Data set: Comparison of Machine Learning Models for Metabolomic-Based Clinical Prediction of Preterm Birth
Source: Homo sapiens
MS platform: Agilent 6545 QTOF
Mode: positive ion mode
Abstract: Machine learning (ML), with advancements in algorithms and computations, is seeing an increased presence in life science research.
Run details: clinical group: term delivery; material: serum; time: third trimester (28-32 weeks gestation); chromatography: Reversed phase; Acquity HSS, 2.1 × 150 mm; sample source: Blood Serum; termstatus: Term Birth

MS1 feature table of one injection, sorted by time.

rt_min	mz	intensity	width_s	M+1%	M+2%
8.40	472.302	3.2e3	3	26	-
8.40	274.095	7.5e2	4	-	-
8.41	450.319	3.3e3	3	25	-
8.41	414.298	1.1e3	4	35	-
8.41	407.202	1.1e3	9	32	-
8.41	432.309	8.8e2	3	-	-
8.41	151.538	4.5e3	4	21	-
8.41	593.385	2.3e3	13	31	-
8.41	307.047	2.0e3	4	-	-
8.41	476.294	1.6e3	12	56	-
8.41	172.052	9.7e2	4	-	-
8.41	309.166	9.7e2	12	-	-
8.41	137.523	8.2e2	4	-	-
8.41	553.200	7.5e2	3	-	-
8.41	526.263	7.2e2	3	-	-
8.41	114.502	6.9e2	4	-	-
8.41	181.038	6.0e2	4	-	-
8.42	463.231	4.2e3	3	21	-
8.42	467.166	2.4e3	4	32	-
8.42	294.609	1.9e3	4	40	-
8.42	121.028	5.8e2	4	-	-
8.42	299.182	3.9e3	4	14	-
8.42	269.171	3.3e3	4	12	-
8.42	454.281	1.6e3	10	-	-
8.42	93.988	7.6e2	3	-	-
8.42	242.069	7.2e2	3	-	-
8.42	324.037	7.2e2	4	-	-
8.43	275.161	1.4e3	15	18	-
8.43	550.361	7.8e2	13	-	-
8.44	174.559	1.3e3	4	-	-
8.44	379.207	6.9e2	4	-	-
8.44	267.135	5.9e2	4	-	-
8.45	251.127	3.3e3	3	17	-
8.45	209.117	2.1e3	3	-	-
8.45	454.782	7.2e2	10	-	-
8.45	195.073	6.7e2	4	-	-
8.45	291.119	6.4e2	4	-	-
8.45	313.101	6.0e2	4	-	-
8.45	152.564	7.2e2	4	-	-
8.46	549.359	3.4e3	11	-	-
8.46	349.161	8.0e2	5	-	-
8.46	437.192	4.2e3	3	20	-
8.47	439.228	1.1e3	4	-	-
8.47	313.176	7.1e2	6	-	-
8.48	505.333	4.3e3	11	-	-
8.48	432.268	9.7e2	11	52	-
8.49	505.283	6.0e2	2	-	-
8.49	319.151	1.8e3	4	19	-
8.50	125.986	3.1e3	131	-	-
8.51	462.310	1.1e3	9	-	-
8.51	506.336	9.9e2	11	-	-
8.51	195.101	7.8e2	4	-	-
8.51	237.111	7.3e2	3	-	-
8.51	277.104	9.3e2	3	-	-
8.51	171.138	7.8e2	4	-	-
8.52	193.120	5.8e2	6	-	-
8.52	365.190	6.5e2	5	-	-
8.53	339.177	3.2e3	8	-	-
8.53	233.608	1.6e3	4	-	-
8.53	331.151	3.5e3	4	18	-
8.53	213.096	2.7e3	4	24	-
8.53	659.407	7.5e2	10	73	-
8.53	153.127	7.1e2	5	-	-
8.53	295.188	7.0e2	7	-	-
8.54	209.153	3.4e3	3	12	-
8.54	231.135	1.6e3	4	-	-
8.54	425.184	7.6e2	4	-	-
8.54	410.254	7.3e2	9	-	-
8.54	253.119	7.0e2	4	-	-
8.54	305.208	6.1e2	13	-	-
8.54	332.315	5.7e2	3	-	-
8.54	121.088	9.7e2	3	-	-
8.54	423.234	8.1e2	4	-	-
8.54	335.218	7.3e2	6	-	-
8.54	431.200	6.5e2	3	-	-
8.55	330.299	1.1e3	4	-	-
8.55	122.096	1.1e3	6	-	-
8.55	404.262	7.2e2	4	-	-
8.56	445.198	1.3e3	11	-	-
8.56	303.156	1.1e3	4	-	-
8.56	305.171	8.0e2	9	-	-
8.56	331.223	7.4e2	5	-	-
8.57	637.895	6.7e2	13	-	-
8.58	615.380	1.2e3	12	62	-
8.59	186.185	2.6e3	4	16	-
8.59	491.298	9.3e2	19	-	-
8.59	415.209	9.6e2	4	35	-
8.60	439.228	2.2e3	4	19	-
8.60	207.135	1.0e3	5	-	-
8.60	185.153	5.8e2	4	-	-
8.61	395.202	4.0e3	4	19	-
8.61	321.166	9.3e2	5	-	-
8.61	349.161	6.3e2	4	-	-
8.62	347.182	4.2e3	3	16	-
8.62	308.125	2.1e3	3	25	-
8.62	195.583	1.6e3	4	-	-
8.62	355.148	7.4e2	3	-	-
8.62	209.117	6.1e2	3	-	-
8.62	286.143	1.6e3	3	-	-
8.62	277.140	1.5e3	5	-	-
